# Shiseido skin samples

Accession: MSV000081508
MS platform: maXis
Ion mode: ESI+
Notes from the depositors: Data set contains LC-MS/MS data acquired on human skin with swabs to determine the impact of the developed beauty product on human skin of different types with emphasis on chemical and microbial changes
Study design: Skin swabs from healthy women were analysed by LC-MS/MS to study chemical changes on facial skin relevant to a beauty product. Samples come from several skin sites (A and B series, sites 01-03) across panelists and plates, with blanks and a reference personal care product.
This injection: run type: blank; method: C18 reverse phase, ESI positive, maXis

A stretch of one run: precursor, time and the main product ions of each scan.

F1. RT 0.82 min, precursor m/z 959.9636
Mid [5-25%]:
745.7132	890.2012	901.9977
High [25-100%]:
959.9607

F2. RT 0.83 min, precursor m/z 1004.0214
Low [0-5%]:
835.7442	837.6320	947.8494
Mid [5-25%]:
566.7554	696.7527	781.1484	839.8680	902.0131	944.9980	946.0082	946.0574	956.4606
High [25-100%]:
943.9936

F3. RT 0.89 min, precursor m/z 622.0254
Mid [5-25%]:
250.9150	274.9265	291.9398	368.2533	370.8547	391.9684	393.9639	396.9566	435.7379	479.0211	484.8013	520.0063	557.7709	558.0125	558.7397	559.7562	567.7350	597.0706
High [25-100%]:
540.0027	622.0222

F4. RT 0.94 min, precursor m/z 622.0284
Low [0-5%]:
227.9308	415.9759	417.6783	432.8440	468.8623	485.4671	542.9991	547.1774	558.0149
Mid [5-25%]:
228.9136	270.9294	289.9412	333.9477	373.9790	374.8270	381.8470	391.7655	393.9641	455.9952	469.3236	485.3739	524.8832	537.1974	540.0106	552.4869	558.7398	560.5563
High [25-100%]:
622.0330

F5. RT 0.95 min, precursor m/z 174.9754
Mid [5-25%]:
130.0364	150.1532
High [25-100%]:
96.9733	106.9963	125.0014	128.0228	156.9607	157.0911	158.0027

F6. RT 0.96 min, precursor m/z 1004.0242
Low [0-5%]:
887.9872	960.2763
Mid [5-25%]:
490.7293	754.3845	802.8434	804.0235	857.6865	902.0037	922.0340
High [25-100%]:
943.9879	944.9894

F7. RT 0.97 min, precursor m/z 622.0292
Low [0-5%]:
288.9252	316.7346	370.9406	601.9243
Mid [5-25%]:
246.9253	287.9420	290.9297	329.9617	334.9385	346.0174	347.9649	365.9689	370.8904	446.8588	476.9954	477.9782	482.8342	493.9986	495.2037	498.8168	532.7843	538.0094	539.9980	560.0028	595.2052	602.0436
High [25-100%]:
622.0322

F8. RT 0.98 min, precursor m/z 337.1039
Mid [5-25%]:
87.0475	161.8993	194.9104	250.9160	263.8872	269.8636	273.8885	285.0708	299.9071	317.2151	331.2175
High [25-100%]:
337.1043

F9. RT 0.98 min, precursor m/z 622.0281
Low [0-5%]:
292.9171	391.9760	432.7675	476.0144	505.9029	570.3884	574.9900
Mid [5-25%]:
212.9145	289.9439	290.9222	296.9310	300.8621	331.9512	351.9577	356.8141	413.9861	441.5072	466.7730	477.9949	493.7861	524.7495	528.2658	539.9958	575.8295	612.7388
High [25-100%]:
622.0258

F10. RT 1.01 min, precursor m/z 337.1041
Low [0-5%]:
303.2106
Mid [5-25%]:
188.9190	206.9246	249.8705	257.8703	266.9460	279.1576	286.8724	290.9144	302.8896	308.9098	309.1799	312.9364	317.1277	318.8643	318.9297	335.2180
High [25-100%]:
337.1035

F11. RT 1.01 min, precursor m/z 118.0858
Mid [5-25%]:
82.0119
High [25-100%]:
118.0848

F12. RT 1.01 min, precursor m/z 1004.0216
Low [0-5%]:
402.9414	921.9940
Mid [5-25%]:
433.9141	654.0662	678.0116	722.8176	744.6605	777.1304	777.7232	800.1303	847.9302	887.7822	899.1686	902.9969	946.0032
High [25-100%]:
943.9844	945.0066

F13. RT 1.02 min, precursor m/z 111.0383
High [25-100%]:
96.0099	97.0265

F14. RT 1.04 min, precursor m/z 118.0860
Mid [5-25%]:
100.0264
High [25-100%]:
118.0871

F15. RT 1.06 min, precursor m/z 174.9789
Low [0-5%]:
96.9930	139.9739
Mid [5-25%]:
97.0085	125.0017	127.9394	130.0386
High [25-100%]:
174.9827

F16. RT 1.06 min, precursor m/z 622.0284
Low [0-5%]:
287.9395	290.0535	290.7903	290.9260	333.9484	352.9421	558.0333	569.8816	578.9142
Mid [5-25%]:
227.9858	232.9271	269.9343	285.9585	329.9521	331.9530	332.8433	364.9860	374.8120	377.2575	428.8450	429.8482	438.3795	456.8583	488.8200	504.7616	536.7538	554.7408
High [25-100%]:
622.0297

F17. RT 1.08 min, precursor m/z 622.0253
Low [0-5%]:
78.1104	244.9223	332.9981	540.0028	558.0114
Mid [5-25%]:
157.0882	190.9739	241.9485	245.9364	248.9927	269.9438	288.9908	290.9255	310.9151	312.8935	331.9496	332.9351	374.8378	413.9848	433.7927	482.8976	494.0016	525.8469	547.7502	554.9256	571.6263	620.0930
High [25-100%]:
622.0338

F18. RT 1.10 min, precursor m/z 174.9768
High [25-100%]:
84.9817	111.9656	136.0697	156.9592	156.9768	158.0085

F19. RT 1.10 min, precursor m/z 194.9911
Mid [5-25%]:
136.0701
High [25-100%]:
119.0986	158.9684	176.9797	194.9945

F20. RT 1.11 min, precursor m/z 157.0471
Mid [5-25%]:
84.9552	102.9667	124.9781	154.0765
High [25-100%]:
125.0040	133.9770	138.9909	157.0467

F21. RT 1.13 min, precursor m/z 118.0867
Mid [5-25%]:
99.9468
High [25-100%]:
118.0898

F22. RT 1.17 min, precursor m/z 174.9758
High [25-100%]:
87.0609	125.0035	138.9616	150.0463	151.0230	156.9605	156.9775	158.0014	170.9599

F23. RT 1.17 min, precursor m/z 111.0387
Mid [5-25%]:
97.0241	97.3462
High [25-100%]:
78.0012	90.5274	96.0105	99.5309

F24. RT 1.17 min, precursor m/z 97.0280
High [25-100%]:
97.0050

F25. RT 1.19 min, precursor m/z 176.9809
High [25-100%]:
106.9939	116.9806	125.0076	132.0329	139.9607	140.9590	158.0049	158.9761	159.9700	160.1203	176.9827

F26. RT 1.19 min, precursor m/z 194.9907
Low [0-5%]:
151.0975
Mid [5-25%]:
134.0629	140.9556
High [25-100%]:
133.0855	158.9719	176.9805	194.9876

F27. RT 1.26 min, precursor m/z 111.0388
Mid [5-25%]:
99.9580
High [25-100%]:
79.0171	88.0213	91.0223	97.0284	99.0133	100.0370

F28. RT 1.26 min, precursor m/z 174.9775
High [25-100%]:
125.0053	139.9655	151.9396	153.0567	156.9736	158.0034	173.0754

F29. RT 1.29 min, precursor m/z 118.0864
Mid [5-25%]:
106.0203
High [25-100%]:
118.0861

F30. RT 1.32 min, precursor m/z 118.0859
High [25-100%]:
77.0084	118.0830

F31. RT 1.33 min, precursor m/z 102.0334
High [25-100%]:
84.9572	90.5253

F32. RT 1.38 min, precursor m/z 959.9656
Low [0-5%]:
592.7674	679.9374	740.6694	805.9349	844.6732	848.6655	877.5013	948.2618	951.1190	951.1531
Mid [5-25%]:
558.7734	795.3217	952.5082
High [25-100%]:
959.9684

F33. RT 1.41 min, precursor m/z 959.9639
Low [0-5%]:
958.0004
Mid [5-25%]:
404.9609	672.7324	679.6497	742.6487	752.6547	849.8699	921.9373
High [25-100%]:
959.9613

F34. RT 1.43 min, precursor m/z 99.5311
High [25-100%]:
79.0166	80.9970	97.0286

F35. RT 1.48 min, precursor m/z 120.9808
Mid [5-25%]:
100.0319	102.9977
High [25-100%]:
84.9608	102.9699	120.9792

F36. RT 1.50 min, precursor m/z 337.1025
High [25-100%]:
151.0968	223.1474	237.0641	290.9732	294.9163	308.9966	311.1957	324.8753	332.9104

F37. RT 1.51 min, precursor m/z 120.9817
Mid [5-25%]:
86.9927	102.0148
High [25-100%]:
84.9588	102.9698

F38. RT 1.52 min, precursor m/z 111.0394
High [25-100%]:
79.0177	88.0212	95.8677	97.0304	111.0394

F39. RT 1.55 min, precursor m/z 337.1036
Low [0-5%]:
300.9655	315.9841
Mid [5-25%]:
122.9457	277.9045	290.8933	292.9094	317.8907	318.8969	319.9225	326.9165
High [25-100%]:
337.1029

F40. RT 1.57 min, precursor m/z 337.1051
Low [0-5%]:
317.2263
Mid [5-25%]:
282.1500	292.9048	297.1095	302.9019	335.1609	335.2523
High [25-100%]:
337.1044

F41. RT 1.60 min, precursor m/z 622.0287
Low [0-5%]:
185.9465	325.3364	332.9380	354.9558	391.9821	393.9730	404.7989	431.9909	517.9999	520.3107	534.0641	541.0101	542.2126	604.7419
Mid [5-25%]:
232.9199	232.9833	248.9131	269.9432	415.9850	459.3395	475.9812	499.3269	532.2394	539.9996	540.0552	542.9287	602.0249
High [25-100%]:
622.0294

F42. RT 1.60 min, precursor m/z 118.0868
High [25-100%]:
100.9992	118.0848

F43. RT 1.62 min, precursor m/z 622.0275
Low [0-5%]:
271.9318
Mid [5-25%]:
202.9751	226.9101	227.9313	232.9218	243.9325	267.9373	274.9384	290.9607	291.9318	307.9569	331.9309	332.9268	354.7908	391.9766	393.9706	414.9569	432.9620	433.9858	439.3660	447.8362	475.9999	481.7450	538.3072	540.0167	558.0404	563.8814
High [25-100%]:
622.0291

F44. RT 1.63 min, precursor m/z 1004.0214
Low [0-5%]:
592.0685	836.6149	902.0043
Mid [5-25%]:
84.0837	664.7125	679.6796	744.6898	748.9888	769.0824	921.6517	943.9026	946.0212
High [25-100%]:
943.9893	944.9865

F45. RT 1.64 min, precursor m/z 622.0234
Low [0-5%]:
243.9396	245.9235	416.9456	465.8814	597.7391	605.7827
Mid [5-25%]:
228.9828	252.9131	260.9099	267.9348	270.9886	287.9496	309.9451	331.9519	354.9521	377.8703	384.8955	438.3543	476.0093	484.2841	501.8478	522.2834	539.4489	539.9993	556.6986	586.8351	589.7672
High [25-100%]:
622.0287

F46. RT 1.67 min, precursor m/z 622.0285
Low [0-5%]:
285.9548	413.9784	474.8591	475.9856	516.7955
Mid [5-25%]:
229.9211	245.9432	246.9333	247.9396	350.8654	351.9649	353.9480	373.9657	393.9681	409.3314	438.8452	455.9845	458.8166	477.9927	494.0312	517.9167	540.0062	544.8353	557.9464	558.0269	564.3666	602.5371
High [25-100%]:
622.0281

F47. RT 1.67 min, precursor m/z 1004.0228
Low [0-5%]:
711.6910	939.9313	948.8417	956.9669
Mid [5-25%]:
637.9309	826.2135	943.0328	944.1131	944.2801	944.4504	944.8599	944.9689	945.6344	946.6069
High [25-100%]:
943.9918	945.0335

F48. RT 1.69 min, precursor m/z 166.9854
Mid [5-25%]:
121.0372	124.0884	163.0181
High [25-100%]:
84.9582	125.0312	125.9868	131.9516	145.9725	162.0047	166.9863

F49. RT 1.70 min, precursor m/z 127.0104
High [25-100%]:
99.0119	108.9890	120.9801

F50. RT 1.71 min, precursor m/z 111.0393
High [25-100%]:
87.0042	88.0235	90.9463	92.9504	96.0193	97.0272	108.0398

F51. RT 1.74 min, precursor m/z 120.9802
Mid [5-25%]:
88.0224	105.0667
High [25-100%]:
84.9610	102.9684	120.9804
